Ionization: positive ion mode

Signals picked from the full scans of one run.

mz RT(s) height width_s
622.623 923 4.8e1 5
494.484 923 3.1e1 7
616.601 923 2.2e1 6
224.991 923 1.3e1 4
603.570 923 1.3e1 6
720.738 923 1.2e1 7
149.027 923 1.1e1 13
526.527 924 3.4e1 7
546.500 924 3.1e1 9
136.025 924 2.5e1 12
555.570 924 2.0e1 4
124.964 924 9.1e0 7
157.085 924 8.1e0 5
535.505 924 1.7e1 3
579.575 925 2.4e1 13
484.481 925 2.1e1 5
644.629 925 2.0e1 3
661.656 925 1.7e1 4
101.968 925 1.5e1 3
606.599 925 4.6e1 6
508.277 925 4.4e1 6
574.538 925 3.6e1 11
570.570 925 1.8e1 4
611.640 925 1.4e1 7
258.918 925 1.0e1 4
465.280 925 9.1e0 5
115.967 926 4.4e1 3
624.633 926 3.2e1 7
146.979 926 2.6e1 5
633.611 926 2.2e1 5
581.584 926 2.1e1 6
466.422 926 1.2e1 5
481.450 926 8.5e0 5
467.288 926 4.1e1 8
568.589 926 3.5e1 10
600.546 926 2.3e1 5
595.609 926 2.1e1 3
509.500 926 1.8e1 3
542.214 926 1.6e1 8
641.127 926 1.2e1 5
100.962 927 2.1e1 5
584.596 927 2.0e1 5
674.677 927 2.0e1 7
656.628 927 1.8e1 4
546.508 927 3.3e1 3
616.594 927 3.3e1 3
600.558 927 2.4e1 4
137.964 927 1.2e1 5
113.969 927 1.2e1 4
495.467 927 1.1e1 3
228.197 927 9.1e0 4
632.619 928 3.5e1 8
605.593 928 2.2e1 9
506.471 928 1.9e1 4
580.222 928 1.7e1 3
541.207 929 4.2e1 6
103.959 929 2.4e1 13
644.616 929 2.4e1 7
470.477 929 1.7e1 5
524.520 929 4.9e1 11
223.991 929 4.9e1 4
554.561 929 4.1e1 5
582.591 929 3.6e1 5
602.576 929 3.2e1 11
284.911 929 3.1e1 9
537.527 929 2.4e1 5
562.549 930 4.8e1 4
508.487 930 3.4e1 9
498.502 930 2.8e1 3
551.538 930 2.8e1 6
509.482 930 2.2e1 4
714.681 930 1.3e1 3
687.640 930 9.3e0 5
582.233 930 9.1e0 3
553.557 930 2.5e1 4
718.716 930 1.2e1 4
536.524 931 4.7e1 7
634.638 931 4.3e1 8
115.970 931 3.6e1 5
539.535 931 2.9e1 4
117.964 931 1.6e1 6
156.993 931 1.4e1 7
636.643 931 3.9e1 24
604.582 931 3.7e1 5
498.511 931 3.0e1 5
625.648 931 2.6e1 3
619.605 931 2.6e1 9
651.663 931 2.1e1 7
480.457 931 1.7e1 5
659.637 931 1.6e1 3
302.977 931 1.6e1 6
339.353 931 1.5e1 4
609.603 932 2.8e1 2
688.677 932 2.0e1 8
573.513 932 1.8e1 4
522.509 932 4.0e1 10
575.541 932 2.1e1 4
109.519 932 8.8e0 6
284.918 933 3.8e1 7
186.983 933 3.8e1 3
520.488 933 3.1e1 29
674.659 933 2.8e1 12
670.630 933 1.9e1 5
112.971 933 1.4e1 3
560.526 933 3.3e1 12
146.984 933 3.3e1 20
467.283 933 3.1e1 6
617.581 933 1.7e1 6
102.129 933 1.6e1 5
492.463 933 1.6e1 7
504.464 933 1.1e1 5
641.604 933 1.0e1 3
662.654 934 3.6e1 7
610.626 934 3.5e1 5
113.963 934 1.4e1 8
661.639 934 1.2e1 2
636.653 934 3.8e1 4
624.643 934 2.8e1 4
704.701 934 2.4e1 3
256.914 934 1.7e1 5
718.703 934 1.6e1 5
558.510 934 1.4e1 4
712.676 934 1.3e1 3
559.513 934 1.1e1 7
481.460 934 1.1e1 6
526.531 935 4.0e1 10
535.504 935 2.3e1 6
103.963 935 1.7e1 4
452.421 935 1.2e1 3
102.097 935 1.0e1 4
510.514 935 3.1e1 5
470.476 935 1.8e1 3
639.667 935 1.7e1 3
147.953 935 1.1e1 4
590.569 936 5.2e1 7
594.602 936 4.8e1 6
512.523 936 3.5e1 3
508.271 936 3.0e1 6
658.626 936 3.0e1 10
494.477 936 2.4e1 5
690.683 936 1.9e1 3
224.997 936 8.9e0 6
711.108 936 7.1e0 4
223.989 936 4.1e1 6
617.591 936 2.5e1 5
637.646 936 2.5e1 5
453.793 936 2.4e1 4
621.608 936 2.1e1 6
482.459 936 2.0e1 3
456.465 936 9.1e0 3
576.548 937 4.7e1 19
604.580 937 4.6e1 13
115.967 937 3.5e1 12
602.563 937 3.5e1 6
537.524 937 3.3e1 7
496.484 937 2.7e1 3
569.599 937 1.8e1 4
645.616 937 1.4e1 4
710.692 937 1.1e1 2
114.082 937 9.1e0 5
365.096 937 6.6e0 4
630.588 937 3.3e1 10
595.601 937 2.7e1 4
114.016 937 2.1e1 6
632.619 938 4.4e1 3
145.958 938 4.2e1 12
677.683 938 2.3e1 3
171.153 938 1.4e1 5
653.677 938 1.2e1 4
186.985 938 3.7e1 6
560.509 938 3.2e1 4
142.997 938 2.4e1 7
586.541 938 2.1e1 3
102.127 938 1.9e1 5
575.528 938 1.6e1 3
530.478 938 1.2e1 4
479.446 938 9.1e0 6
674.664 939 3.6e1 4
616.580 939 3.5e1 11
101.506 939 2.9e1 3
512.532 939 2.6e1 5
498.500 939 2.6e1 8
714.673 939 2.1e1 4
584.616 939 1.7e1 4
596.606 939 3.7e1 7
603.572 939 2.6e1 3
614.547 939 2.3e1 5
542.570 939 2.1e1 6
689.683 939 1.7e1 4
639.661 939 1.6e1 4
548.523 940 3.9e1 7
541.552 940 2.4e1 6
108.515 940 8.1e0 2
113.517 940 8.1e0 2
618.596 940 4.3e1 11
579.566 940 3.1e1 9
642.608 940 1.8e1 3
592.573 941 5.2e1 4
550.544 941 5.0e1 5
385.354 941 2.8e1 3
